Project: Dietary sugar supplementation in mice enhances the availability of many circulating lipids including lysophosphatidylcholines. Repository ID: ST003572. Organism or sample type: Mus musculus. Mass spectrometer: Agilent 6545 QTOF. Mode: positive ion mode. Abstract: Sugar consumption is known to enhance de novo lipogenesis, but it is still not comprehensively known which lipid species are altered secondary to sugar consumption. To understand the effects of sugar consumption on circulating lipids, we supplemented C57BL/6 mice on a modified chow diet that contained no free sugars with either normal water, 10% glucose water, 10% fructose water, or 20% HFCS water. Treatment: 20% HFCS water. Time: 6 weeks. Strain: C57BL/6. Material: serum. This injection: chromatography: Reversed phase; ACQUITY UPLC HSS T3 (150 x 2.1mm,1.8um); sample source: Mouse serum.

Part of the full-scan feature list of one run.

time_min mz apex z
23.55 931.9 1.7e3 -
23.56 528.6 7.8e2 1
23.56 839.7 4.5e2 -
23.57 865.7 9.3e2 1
23.57 1044.9 8.2e2 1
23.58 952.8 1.9e3 -
23.59 1276.4 1.0e3 1
23.59 1304.4 8.8e2 1
23.59 515.4 5.6e2 -
23.59 891.7 4.8e2 -
23.59 704.5 4.5e2 -
23.59 972.8 4.1e2 -
23.59 962.7 3.9e2 -
23.60 1303.4 6.7e2 -
23.60 1014.7 4.8e2 -
23.61 955.9 5.0e2 -
23.61 987.7 4.1e2 -
23.62 919.7 8.3e2 1
23.62 1000.8 8.2e2 1
23.62 893.8 8.2e2 -
23.62 939.8 4.2e2 1
23.62 965.8 3.9e2 -
23.62 997.8 3.5e2 1
23.62 988.7 5.1e2 1
23.63 945.7 9.1e2 1
23.63 980.9 8.9e2 1
23.64 937.8 1.0e3 1
23.64 922.8 4.8e2 -
23.65 686.6 9.3e2 1
23.66 796.7 1.8e3 1
23.66 827.7 1.2e3 1
23.66 911.8 6.3e2 -
23.66 962.8 6.2e2 1
23.67 1143.0 2.6e3 1
23.67 1157.0 9.9e2 1
23.67 866.8 9.3e2 1
23.67 869.7 7.1e2 1
23.67 938.8 5.1e2 -
23.67 890.8 8.6e2 -
23.68 549.5 2.2e3 1
23.68 578.5 1.1e3 -
23.68 1055.9 1.1e3 1
23.68 948.8 5.0e2 -
23.71 577.5 2.7e3 -
23.71 979.8 3.8e2 -
23.71 973.9 1.7e3 -
23.72 603.5 1.9e3 1
23.72 915.8 1.6e3 -
23.72 916.8 1.5e3 1
23.73 956.9 1.6e3 1
23.73 857.8 6.5e2 1
23.74 895.7 1.2e3 1
23.74 882.8 4.9e2 -
23.75 700.6 3.9e2 -
23.76 941.8 4.2e2 -
23.76 1350.4 9.3e2 1
23.77 921.7 8.9e2 -
23.77 1378.4 5.6e2 1
23.77 912.9 4.1e2 -
23.78 836.8 1.5e3 -
23.78 912.8 1.4e3 1
23.78 810.7 8.6e2 -
23.78 937.7 4.7e2 -
23.79 716.6 5.4e2 -
23.79 529.5 3.9e2 -
23.80 283.3 7.2e2 -
23.80 939.8 5.4e2 -
23.80 938.8 5.4e2 -
23.80 936.9 4.0e2 -
23.80 908.7 3.8e2 -
23.81 1035.9 1.3e3 -
23.81 964.7 6.3e2 1
23.81 1003.8 3.5e2 -
23.82 864.8 2.6e3 -
23.82 1060.9 4.1e2 1
23.83 978.8 1.8e3 -
23.83 1034.9 1.6e3 -
23.83 765.6 3.8e2 -
23.84 955.8 2.2e3 1
23.84 810.8 1.6e3 1
23.84 1046.9 1.1e3 1
23.84 880.8 8.0e2 1
23.84 981.8 5.6e2 -
23.84 382.4 4.1e2 -
23.84 748.5 3.9e2 -
23.85 841.7 6.7e2 1
23.86 867.7 2.0e3 1
23.86 501.4 5.3e2 1
23.86 726.6 2.5e3 1
23.86 284.3 3.5e2 -
23.87 893.8 1.6e3 1
23.87 381.4 1.1e3 -
23.87 999.9 9.0e2 -
23.87 662.6 4.9e2 -
23.87 487.4 4.1e2 -
23.89 367.3 2.4e3 1
23.89 947.7 6.3e2 -
23.90 914.8 2.0e3 1
23.90 990.7 5.3e2 1
23.90 700.6 4.0e2 -
